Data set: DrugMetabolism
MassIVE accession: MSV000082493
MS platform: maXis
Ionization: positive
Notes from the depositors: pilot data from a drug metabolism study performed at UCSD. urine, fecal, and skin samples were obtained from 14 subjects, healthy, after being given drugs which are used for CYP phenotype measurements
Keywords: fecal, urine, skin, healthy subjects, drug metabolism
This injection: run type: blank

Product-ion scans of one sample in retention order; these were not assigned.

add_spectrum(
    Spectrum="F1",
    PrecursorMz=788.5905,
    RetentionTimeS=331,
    ions=[(184.074, 100), (185.080, 6), (381.319, 2), (451.221, 2), (645.453, 2), (645.503, 2), (757.656, 3), (785.650, 11), (786.612, 3), (786.651, 3)]
)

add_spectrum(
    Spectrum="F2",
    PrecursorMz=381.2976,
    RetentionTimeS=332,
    ions=[(184.073, 6), (188.137, 5), (212.890, 5), (213.147, 3), (239.168, 3), (243.890, 3), (250.078, 4), (270.868, 3), (338.342, 5), (341.163, 2), (364.280, 4), (369.286, 5), (381.301, 100)]
)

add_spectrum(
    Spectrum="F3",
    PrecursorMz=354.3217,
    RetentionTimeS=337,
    ions=[(79.020, 8), (89.043, 9), (98.110, 8), (101.041, 9), (113.073, 10), (115.072, 9), (117.078, 9), (130.074, 18), (131.090, 34), (147.082, 22), (149.102, 10), (150.097, 10), (158.102, 10), (223.888, 8), (239.216, 8), (240.843, 9), (271.250, 6), (276.246, 9), (290.951, 7), (295.286, 21), (296.280, 9), (313.292, 37), (315.279, 5), (331.301, 100), (332.310, 14), (349.869, 9), (349.934, 9), (354.321, 27)]
)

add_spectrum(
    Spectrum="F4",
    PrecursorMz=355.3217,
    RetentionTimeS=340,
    ions=[(75.024, 19), (77.001, 9), (89.043, 9), (97.047, 14), (97.103, 12), (99.063, 41), (111.059, 7), (113.083, 9), (117.072, 12), (130.074, 16), (131.089, 16), (143.083, 11), (147.082, 15), (168.131, 7), (268.246, 7), (273.225, 7), (295.184, 9), (308.901, 9), (313.295, 49), (314.298, 25), (320.303, 7), (331.306, 100), (332.306, 23), (333.289, 17), (334.995, 8), (349.313, 22), (353.198, 8), (355.320, 22)]
)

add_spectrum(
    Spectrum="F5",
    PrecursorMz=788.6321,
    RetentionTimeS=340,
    ions=[(83.020, 2), (125.003, 4), (184.074, 100), (185.077, 12), (186.079, 3), (190.898, 3), (209.080, 2), (263.253, 3), (362.155, 2), (367.010, 2), (423.726, 3), (456.223, 3), (464.685, 2), (504.350, 3), (505.665, 2), (522.362, 4), (783.982, 2), (785.496, 2), (785.634, 6), (785.741, 2), (786.551, 2), (786.607, 5), (787.034, 3)]
)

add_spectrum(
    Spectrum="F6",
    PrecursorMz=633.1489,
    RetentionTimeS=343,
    ions=[(167.057, 3), (223.061, 5), (225.066, 3), (226.072, 3), (229.010, 3), (241.071, 3), (267.007, 2), (281.053, 3), (298.988, 3), (299.065, 3), (301.030, 3), (342.004, 3), (355.076, 3), (356.049, 6), (357.069, 3), (358.062, 2), (360.028, 3), (361.023, 3), (371.099, 8), (372.102, 12), (373.100, 13), (377.862, 3), (399.224, 2), (452.148, 3), (498.839, 4), (499.322, 3), (596.680, 3), (633.151, 100)]
)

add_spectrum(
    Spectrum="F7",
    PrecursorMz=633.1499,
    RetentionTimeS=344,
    ions=[(117.959, 5), (184.885, 4), (190.906, 4), (223.057, 4), (225.042, 7), (241.895, 4), (266.011, 3), (288.004, 3), (293.205, 3), (303.839, 4), (352.810, 4), (356.064, 3), (356.247, 4), (357.075, 6), (369.080, 3), (372.089, 7), (373.100, 13), (375.075, 3), (405.741, 3), (446.130, 3), (447.116, 4), (589.065, 4), (592.302, 3), (600.046, 5), (630.988, 3), (631.448, 4), (631.587, 3), (633.150, 100)]
)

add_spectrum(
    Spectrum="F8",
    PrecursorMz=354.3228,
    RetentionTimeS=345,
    ions=[(77.009, 9), (89.041, 5), (96.018, 7), (97.050, 7), (99.061, 9), (112.066, 6), (117.069, 7), (121.067, 12), (131.090, 13), (147.086, 13), (149.102, 7), (161.113, 6), (167.126, 5), (236.017, 7), (241.113, 6), (246.036, 7), (275.016, 7), (295.151, 7), (295.280, 9), (296.326, 7), (308.893, 5), (313.294, 36), (314.288, 8), (315.298, 8), (331.305, 100), (332.307, 22), (349.313, 5), (351.753, 4)]
)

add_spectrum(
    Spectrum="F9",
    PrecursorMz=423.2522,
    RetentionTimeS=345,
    ions=[(127.970, 13), (174.993, 11), (177.004, 15), (184.988, 10), (201.021, 12), (215.060, 19), (262.112, 15), (271.122, 17), (295.118, 11), (311.775, 12), (331.176, 10), (339.187, 14), (341.181, 17), (348.340, 14), (349.174, 11), (359.213, 100), (360.209, 20), (360.945, 11), (361.211, 30), (377.225, 53), (379.214, 14), (383.152, 12), (395.227, 45), (396.234, 14), (397.228, 12), (400.235, 11), (421.175, 15), (421.221, 22)]
)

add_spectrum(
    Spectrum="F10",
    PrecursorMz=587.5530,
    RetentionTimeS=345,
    ions=[(80.023, 4), (214.024, 3), (250.893, 4), (271.144, 4), (286.820, 6), (299.115, 5), (299.144, 16), (300.090, 4), (300.143, 6), (340.195, 4), (351.139, 3), (500.781, 3), (521.060, 2), (539.261, 3), (547.003, 3), (584.287, 8), (585.242, 4), (586.052, 3), (587.549, 100)]
)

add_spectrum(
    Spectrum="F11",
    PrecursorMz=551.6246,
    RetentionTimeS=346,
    ions=[(162.907, 43), (173.011, 95), (177.113, 64), (282.274, 50), (288.874, 57), (298.347, 100), (322.147, 76), (375.185, 83), (377.229, 62), (379.223, 60), (397.174, 67), (425.220, 38), (468.669, 64), (477.334, 81), (520.341, 45), (523.240, 60), (527.121, 95), (548.431, 45), (549.290, 52), (549.355, 93)]
)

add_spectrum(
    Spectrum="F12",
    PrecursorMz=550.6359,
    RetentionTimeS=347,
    ions=[(152.081, 8), (171.016, 8), (188.937, 9), (196.018, 7), (309.321, 6), (317.120, 8), (346.007, 9), (346.789, 5), (353.251, 5), (362.957, 5), (375.181, 8), (381.293, 6), (423.193, 7), (430.260, 9), (432.243, 6), (442.156, 5), (444.199, 7), (494.338, 6), (509.271, 4), (510.289, 12), (528.143, 7), (548.406, 13), (550.630, 100)]
)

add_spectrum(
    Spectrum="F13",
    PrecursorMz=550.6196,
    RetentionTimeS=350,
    ions=[(82.946, 56), (209.079, 39), (256.121, 36), (296.083, 62), (298.365, 51), (299.347, 89), (418.793, 28), (431.234, 38), (438.206, 46), (473.023, 33), (501.711, 44), (531.414, 62), (532.966, 52), (547.426, 100), (548.048, 48), (548.431, 54)]
)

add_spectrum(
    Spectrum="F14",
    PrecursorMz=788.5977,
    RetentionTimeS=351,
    ions=[(80.948, 3), (126.030, 2), (184.074, 100), (185.073, 11), (190.904, 7), (237.171, 2), (264.066, 3), (284.813, 2), (326.279, 3), (347.015, 3), (362.867, 2), (368.195, 2), (408.833, 2), (429.165, 2), (461.322, 2), (526.365, 2), (626.571, 2), (656.031, 2), (659.647, 3), (682.782, 3), (730.976, 3), (743.308, 2), (743.964, 3), (749.642, 2), (767.641, 2), (785.548, 3), (785.664, 7), (786.613, 2)]
)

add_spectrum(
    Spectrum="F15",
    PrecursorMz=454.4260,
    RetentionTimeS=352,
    ions=[(95.085, 3), (139.129, 3), (156.136, 3), (166.088, 4), (166.123, 34), (167.127, 5), (175.038, 3), (184.134, 22), (190.906, 3), (251.092, 4), (253.098, 3), (268.300, 3), (270.316, 20), (286.831, 4), (292.125, 4), (304.803, 3), (383.336, 4), (391.779, 4), (394.320, 3), (408.421, 14), (413.268, 10), (436.352, 6), (436.415, 100), (436.874, 3), (437.191, 3), (437.416, 13), (439.426, 4), (454.433, 55)]
)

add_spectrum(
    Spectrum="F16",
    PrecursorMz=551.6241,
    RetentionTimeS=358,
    ions=[(90.977, 12), (208.912, 13), (224.881, 11), (249.071, 12), (267.023, 12), (282.843, 12), (297.206, 12), (298.339, 16), (324.857, 17), (353.274, 15), (353.998, 13), (382.298, 9), (383.184, 8), (385.738, 15), (405.229, 13), (413.142, 12), (434.798, 8), (440.876, 16), (454.748, 12), (501.014, 9), (503.684, 10), (507.416, 11), (509.301, 12), (512.290, 14), (533.388, 16), (536.202, 8), (549.488, 12), (551.631, 100)]
)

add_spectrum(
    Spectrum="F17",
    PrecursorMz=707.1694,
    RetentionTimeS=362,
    ions=[(188.950, 2), (190.907, 6), (207.213, 2), (223.063, 5), (224.938, 3), (225.052, 3), (243.099, 2), (281.049, 5), (282.324, 2), (298.077, 5), (300.054, 2), (301.058, 5), (315.091, 2), (356.066, 4), (360.038, 2), (363.253, 3), (371.107, 6), (373.100, 3), (377.973, 3), (429.100, 3), (445.116, 2), (446.137, 3), (518.878, 2), (548.118, 2), (644.189, 2), (645.133, 2), (663.451, 2), (707.168, 100)]
)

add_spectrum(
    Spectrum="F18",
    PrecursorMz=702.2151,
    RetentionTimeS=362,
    ions=[(149.044, 14), (223.062, 59), (264.270, 14), (267.993, 15), (281.051, 20), (283.040, 13), (285.011, 22), (297.043, 17), (298.084, 12), (299.062, 22), (301.066, 19), (341.019, 19), (352.871, 18), (355.073, 89), (357.075, 15), (359.031, 25), (371.104, 100), (372.110, 20), (419.874, 12), (429.089, 58), (430.090, 19), (445.119, 25), (446.112, 30), (503.122, 13), (504.110, 12), (570.663, 18), (669.158, 14), (698.948, 15)]
)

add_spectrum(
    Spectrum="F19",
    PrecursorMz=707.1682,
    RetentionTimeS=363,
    ions=[(207.035, 2), (223.066, 2), (225.067, 2), (240.093, 2), (269.001, 2), (299.067, 2), (345.027, 2), (355.077, 4), (356.077, 5), (356.138, 1), (357.066, 3), (358.894, 2), (359.026, 2), (360.032, 2), (361.024, 4), (371.104, 3), (372.107, 4), (373.093, 4), (374.099, 1), (415.966, 2), (431.093, 2), (446.123, 2), (447.118, 4), (564.218, 2), (581.024, 2), (639.822, 2), (704.569, 2), (707.169, 100)]
)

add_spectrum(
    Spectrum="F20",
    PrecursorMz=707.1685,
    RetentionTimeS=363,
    ions=[(224.064, 5), (247.243, 3), (270.008, 3), (286.010, 5), (288.011, 4), (298.080, 3), (299.107, 3), (302.064, 4), (312.776, 3), (337.806, 3), (355.071, 6), (356.074, 6), (357.061, 4), (360.017, 3), (372.105, 4), (373.101, 5), (414.713, 3), (431.115, 3), (433.111, 3), (440.089, 3), (446.122, 5), (447.110, 7), (497.376, 3), (545.410, 3), (671.013, 3), (680.053, 3), (704.497, 3), (707.166, 100)]
)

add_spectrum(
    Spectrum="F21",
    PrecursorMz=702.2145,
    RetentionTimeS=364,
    ions=[(147.072, 15), (175.033, 15), (190.904, 14), (197.081, 16), (223.070, 41), (224.070, 27), (266.997, 40), (281.050, 23), (282.050, 21), (297.080, 27), (299.058, 55), (323.040, 21), (341.020, 24), (355.019, 14), (355.067, 56), (356.071, 22), (357.069, 25), (359.031, 52), (360.032, 15), (371.105, 100), (372.099, 35), (373.095, 29), (429.097, 48), (431.092, 21), (445.118, 75), (447.114, 28), (449.384, 18), (598.763, 15)]
)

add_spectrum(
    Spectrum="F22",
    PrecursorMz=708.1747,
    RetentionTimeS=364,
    ions=[(80.946, 11), (132.980, 9), (137.108, 10), (195.004, 8), (222.234, 9), (223.067, 11), (231.053, 8), (250.179, 9), (254.823, 9), (291.158, 7), (298.084, 8), (300.809, 7), (360.032, 11), (361.026, 7), (366.080, 7), (372.890, 9), (377.026, 7), (394.329, 9), (399.051, 11), (405.762, 8), (430.085, 8), (447.055, 9), (552.327, 10), (625.005, 8), (664.738, 11), (700.126, 8), (705.341, 8), (708.170, 100)]
)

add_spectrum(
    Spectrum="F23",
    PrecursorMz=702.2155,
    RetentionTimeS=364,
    ions=[(149.046, 20), (180.994, 20), (184.891, 23), (207.029, 24), (209.029, 25), (223.065, 74), (224.069, 19), (281.048, 45), (299.062, 36), (300.064, 33), (302.824, 19), (305.873, 22), (341.028, 39), (342.034, 20), (355.069, 87), (357.064, 33), (369.793, 24), (371.106, 100), (372.111, 31), (429.085, 47), (430.089, 64), (445.130, 43), (446.120, 22), (447.113, 22), (447.145, 36), (547.332, 21), (560.543, 20), (617.130, 20)]
)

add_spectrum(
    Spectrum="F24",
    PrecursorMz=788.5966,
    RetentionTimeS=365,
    ions=[(184.074, 100), (185.080, 4), (185.182, 3), (191.903, 9), (197.066, 3), (221.872, 3), (254.827, 4), (284.119, 5), (284.811, 3), (293.051, 3), (396.742, 3), (410.812, 3), (415.214, 5), (451.049, 4), (456.028, 4), (515.747, 5), (528.872, 4), (559.525, 9), (587.706, 3), (624.279, 3), (633.917, 5), (656.313, 3), (659.631, 4), (686.659, 4), (785.580, 3), (785.654, 4), (786.574, 5), (786.648, 4)]
)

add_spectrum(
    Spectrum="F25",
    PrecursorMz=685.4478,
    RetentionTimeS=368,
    ions=[(119.958, 10), (148.066, 11), (164.923, 11), (208.916, 18), (223.064, 7), (242.847, 7), (284.812, 9), (342.793, 9), (349.060, 10), (357.225, 7), (362.760, 10), (371.165, 13), (420.787, 8), (429.093, 8), (464.318, 9), (511.865, 8), (513.405, 10), (519.273, 9), (550.922, 8), (563.593, 8), (564.616, 9), (595.452, 9), (634.716, 9), (665.325, 9), (665.987, 9), (683.443, 19), (683.606, 7), (685.441, 100)]
)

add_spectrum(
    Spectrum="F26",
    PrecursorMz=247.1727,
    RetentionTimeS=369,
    ions=[(80.952, 7), (107.965, 7), (123.120, 11), (124.088, 100), (125.086, 12), (142.976, 4), (165.115, 9), (189.104, 4), (191.071, 4), (206.143, 7), (207.147, 4), (214.869, 4), (218.129, 4), (222.865, 4)]
)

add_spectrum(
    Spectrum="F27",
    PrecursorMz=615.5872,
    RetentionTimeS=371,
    ions=[(165.971, 10), (190.899, 9), (219.902, 12), (269.853, 9), (290.958, 11), (309.821, 8), (354.869, 7), (364.223, 7), (380.758, 8), (393.974, 9), (447.081, 5), (455.765, 7), (503.977, 9), (559.506, 10), (559.588, 6), (612.574, 5), (613.405, 7), (615.579, 100)]
)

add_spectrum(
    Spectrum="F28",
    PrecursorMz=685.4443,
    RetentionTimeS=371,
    ions=[(82.946, 5), (174.118, 6), (190.907, 17), (215.128, 5), (255.214, 6), (283.840, 6), (300.792, 4), (313.870, 6), (346.950, 7), (358.809, 5), (368.885, 6), (369.348, 4), (384.741, 6), (395.389, 6), (406.318, 5), (429.092, 6), (430.087, 4), (430.715, 4), (437.137, 4), (444.278, 6), (460.687, 6), (487.374, 4), (490.924, 6), (496.255, 9), (546.631, 8), (614.520, 6), (683.436, 5), (685.434, 100)]
)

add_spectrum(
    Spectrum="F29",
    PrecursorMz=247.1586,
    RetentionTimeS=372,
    ions=[(124.088, 100), (125.091, 21), (138.964, 11), (148.089, 16), (189.112, 7), (217.891, 5), (240.872, 9)]
)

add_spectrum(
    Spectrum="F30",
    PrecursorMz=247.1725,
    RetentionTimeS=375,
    ions=[(107.059, 7), (118.964, 4), (124.087, 100), (125.088, 8), (148.087, 7), (149.092, 5), (165.114, 14), (190.117, 5)]
)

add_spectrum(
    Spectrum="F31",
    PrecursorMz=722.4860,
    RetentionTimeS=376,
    ions=[(266.174, 2), (269.932, 2), (383.136, 2), (383.157, 3), (437.226, 2), (495.264, 4), (551.330, 5), (552.329, 3), (553.341, 4), (607.398, 9), (608.405, 2), (609.399, 2), (663.071, 2), (663.449, 15), (664.454, 16), (665.464, 7), (684.318, 2), (685.438, 100), (685.551, 3), (686.442, 36), (687.445, 5), (703.436, 4)]
)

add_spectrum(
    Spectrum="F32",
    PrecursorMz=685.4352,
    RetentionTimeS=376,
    ions=[(552.653, 1), (685.435, 100)]
)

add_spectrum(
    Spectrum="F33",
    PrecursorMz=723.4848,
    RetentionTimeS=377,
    ions=[(383.143, 4), (495.268, 5), (551.334, 5), (552.331, 3), (607.392, 9), (608.405, 4), (609.387, 3), (663.458, 16), (664.453, 5), (685.436, 100), (686.440, 34), (687.443, 3)]
)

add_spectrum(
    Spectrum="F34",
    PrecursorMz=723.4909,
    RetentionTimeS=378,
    ions=[(439.200, 5), (495.264, 8), (496.266, 3), (551.328, 4), (607.389, 9), (608.397, 4), (663.452, 13), (664.460, 7), (685.436, 100), (686.439, 31), (687.440, 4)]
)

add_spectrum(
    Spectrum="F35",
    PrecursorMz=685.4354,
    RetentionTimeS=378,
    ions=[(685.344, 1), (685.437, 100)]
)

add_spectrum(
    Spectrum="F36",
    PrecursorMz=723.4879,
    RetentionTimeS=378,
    ions=[(495.272, 4), (551.326, 5), (607.390, 5), (663.454, 14), (664.461, 8), (665.455, 3), (685.435, 100), (686.438, 30), (687.441, 6), (703.441, 2)]
)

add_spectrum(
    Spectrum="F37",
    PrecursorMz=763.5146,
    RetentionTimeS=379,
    ions=[(88.049, 9), (98.072, 8), (101.072, 100), (102.073, 10), (103.075, 7), (184.075, 18), (197.049, 10), (216.899, 5), (298.868, 10), (341.887, 5), (381.706, 9), (401.006, 9), (433.759, 5), (449.205, 9), (546.910, 5), (547.163, 5), (549.680, 4), (592.239, 5), (592.894, 8), (597.283, 5), (602.595, 8), (607.376, 6), (661.898, 9), (663.475, 9), (664.309, 6), (667.599, 7), (761.524, 10), (761.578, 8)]
)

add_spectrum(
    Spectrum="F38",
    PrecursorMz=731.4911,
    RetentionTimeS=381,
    ions=[(156.040, 7), (190.902, 5), (366.954, 6), (368.090, 5), (369.355, 14), (383.139, 8), (390.276, 7), (419.306, 5), (420.798, 4), (433.129, 6), (439.436, 4), (447.714, 5), (514.949, 5), (533.775, 5), (565.001, 8), (604.457, 14), (675.422, 5), (684.919, 8), (685.433, 10), (686.440, 100), (687.437, 95), (687.751, 5), (688.442, 21), (688.487, 6), (689.443, 5), (729.430, 6), (729.677, 6), (731.489, 4)]
)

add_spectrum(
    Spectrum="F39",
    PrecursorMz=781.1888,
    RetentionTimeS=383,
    ions=[(124.090, 12), (167.060, 6), (190.900, 6), (208.084, 8), (224.060, 6), (285.007, 13), (300.065, 9), (301.066, 9), (355.077, 7), (356.072, 25), (357.070, 7), (369.837, 6), (371.076, 13), (371.101, 18), (372.100, 14), (373.100, 11), (375.097, 15), (445.115, 10), (446.127, 8), (447.117, 7), (504.108, 6), (551.336, 9), (596.659, 6), (617.631, 6), (663.460, 7), (669.072, 7), (778.557, 6), (781.181, 100)]
)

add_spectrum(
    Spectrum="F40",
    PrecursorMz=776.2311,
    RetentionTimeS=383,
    ions=[(149.045, 12), (184.075, 23), (225.044, 14), (281.048, 29), (283.048, 24), (285.011, 38), (297.081, 19), (299.060, 12), (300.067, 36), (340.024, 12), (341.021, 47), (355.082, 19), (356.068, 31), (356.208, 17), (357.076, 19), (359.038, 29), (363.042, 12), (371.099, 100), (372.054, 16), (372.102, 22), (429.092, 43), (445.124, 12), (447.104, 17), (449.118, 14), (470.922, 14), (503.107, 62), (524.869, 17), (719.445, 14)]
)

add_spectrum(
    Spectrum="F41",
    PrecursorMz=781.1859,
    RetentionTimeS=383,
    ions=[(124.089, 2), (184.074, 3), (223.065, 2), (225.040, 2), (225.064, 3), (281.056, 3), (282.053, 2), (299.073, 4), (300.059, 4), (342.015, 3), (355.071, 7), (356.072, 9), (357.072, 5), (360.027, 3), (371.101, 10), (372.106, 7), (373.100, 9), (430.085, 3), (445.120, 8), (446.122, 5), (447.122, 5), (449.116, 3), (503.109, 2), (504.105, 6), (505.114, 6), (719.700, 2), (743.188, 2), (781.186, 100)]
)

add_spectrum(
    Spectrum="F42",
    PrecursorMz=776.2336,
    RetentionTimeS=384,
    ions=[(167.058, 18), (207.031, 12), (223.064, 51), (224.066, 23), (281.048, 24), (285.007, 13), (286.008, 12), (297.084, 26), (299.060, 24), (300.062, 13), (341.017, 17), (355.073, 53), (356.066, 32), (357.067, 26), (359.032, 33), (371.105, 100), (372.105, 46), (373.097, 43), (374.088, 12), (429.090, 66), (430.085, 15), (431.080, 30), (445.121, 43), (446.130, 37), (447.127, 13), (503.110, 25), (505.108, 18), (741.219, 11)]
)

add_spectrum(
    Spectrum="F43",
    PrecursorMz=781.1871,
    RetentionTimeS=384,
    ions=[(115.087, 4), (167.056, 2), (223.063, 9), (224.061, 2), (281.050, 3), (297.082, 5), (298.085, 3), (299.064, 5), (300.067, 5), (301.063, 3), (355.073, 11), (356.069, 10), (357.066, 5), (358.074, 3), (371.100, 12), (372.104, 9), (373.094, 5), (429.092, 4), (431.084, 3), (432.100, 4), (445.135, 3), (446.116, 3), (447.119, 8), (503.124, 2), (521.116, 3), (664.448, 2), (778.239, 3), (781.185, 100)]
)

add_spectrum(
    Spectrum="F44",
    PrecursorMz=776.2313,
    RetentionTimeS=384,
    ions=[(140.067, 8), (149.047, 22), (167.057, 9), (209.028, 10), (223.063, 41), (225.042, 15), (267.000, 16), (281.052, 25), (285.006, 16), (298.090, 11), (299.060, 46), (300.060, 22), (341.020, 10), (355.071, 100), (356.076, 19), (357.064, 16), (359.024, 20), (371.101, 75), (372.104, 34), (373.095, 24), (374.109, 9), (429.091, 19), (430.091, 17), (445.123, 31), (446.125, 11), (447.130, 17), (503.091, 12), (519.145, 8)]
)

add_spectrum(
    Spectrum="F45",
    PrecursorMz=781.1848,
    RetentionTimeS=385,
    ions=[(116.108, 4), (120.973, 3), (162.916, 3), (223.068, 5), (224.060, 3), (252.102, 3), (293.287, 3), (299.067, 4), (300.067, 5), (301.061, 6), (355.069, 9), (371.103, 8), (372.105, 14), (373.101, 16), (374.102, 8), (410.815, 5), (424.811, 4), (429.083, 6), (445.112, 6), (446.117, 4), (448.130, 6), (499.390, 3), (504.134, 5), (521.145, 5), (616.909, 3), (636.837, 3), (664.461, 5), (781.189, 100)]
)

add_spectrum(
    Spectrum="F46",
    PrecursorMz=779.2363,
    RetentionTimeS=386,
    ions=[(163.077, 18), (167.056, 18), (170.885, 18), (223.060, 68), (224.014, 17), (225.050, 23), (243.138, 16), (281.046, 27), (282.048, 19), (297.082, 25), (298.084, 33), (299.065, 24), (300.065, 36), (355.064, 24), (356.070, 33), (358.066, 18), (359.033, 25), (371.104, 100), (372.105, 32), (373.096, 39), (416.020, 16), (429.092, 28), (430.084, 17), (443.387, 22), (445.129, 16), (503.114, 26), (505.109, 20), (717.985, 17)]
)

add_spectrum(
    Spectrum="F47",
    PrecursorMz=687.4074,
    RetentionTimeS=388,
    ions=[(685.437, 100)]
)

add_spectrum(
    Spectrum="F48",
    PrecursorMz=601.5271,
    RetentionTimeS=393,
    ions=[(117.093, 22), (197.009, 9), (206.950, 13), (263.051, 11), (264.831, 10), (267.116, 17), (284.801, 10), (294.941, 12), (298.148, 12), (312.302, 10), (333.171, 16), (360.857, 11), (383.939, 12), (430.971, 10), (438.179, 15), (467.297, 10), (481.465, 12), (510.776, 10), (515.189, 8), (518.203, 13), (534.993, 12), (593.440, 12), (598.607, 8), (598.807, 10), (601.535, 100)]
)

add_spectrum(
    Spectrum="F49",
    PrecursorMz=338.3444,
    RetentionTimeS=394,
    ions=[(107.966, 7), (121.109, 10), (131.077, 12), (132.999, 9), (133.978, 10), (142.115, 9), (147.118, 11), (156.142, 12), (196.869, 5), (242.844, 8), (303.301, 16), (319.126, 9), (321.278, 8), (321.314, 9), (338.346, 100)]
)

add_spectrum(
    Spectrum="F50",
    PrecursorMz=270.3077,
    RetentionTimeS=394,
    ions=[(82.946, 61), (159.972, 100), (254.247, 44)]
)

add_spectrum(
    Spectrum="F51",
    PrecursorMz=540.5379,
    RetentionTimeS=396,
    ions=[(118.974, 8), (158.962, 9), (167.826, 8), (181.041, 10), (184.884, 7), (200.863, 10), (205.050, 8), (254.248, 11), (256.265, 37), (272.278, 7), (281.283, 17), (282.280, 73), (283.280, 38), (285.010, 9), (299.306, 35), (301.907, 10), (312.294, 16), (335.184, 8), (349.898, 8), (423.404, 9), (489.802, 9), (496.227, 11), (497.250, 10), (497.293, 10), (537.520, 21), (538.270, 9), (538.551, 27), (540.539, 100)]
)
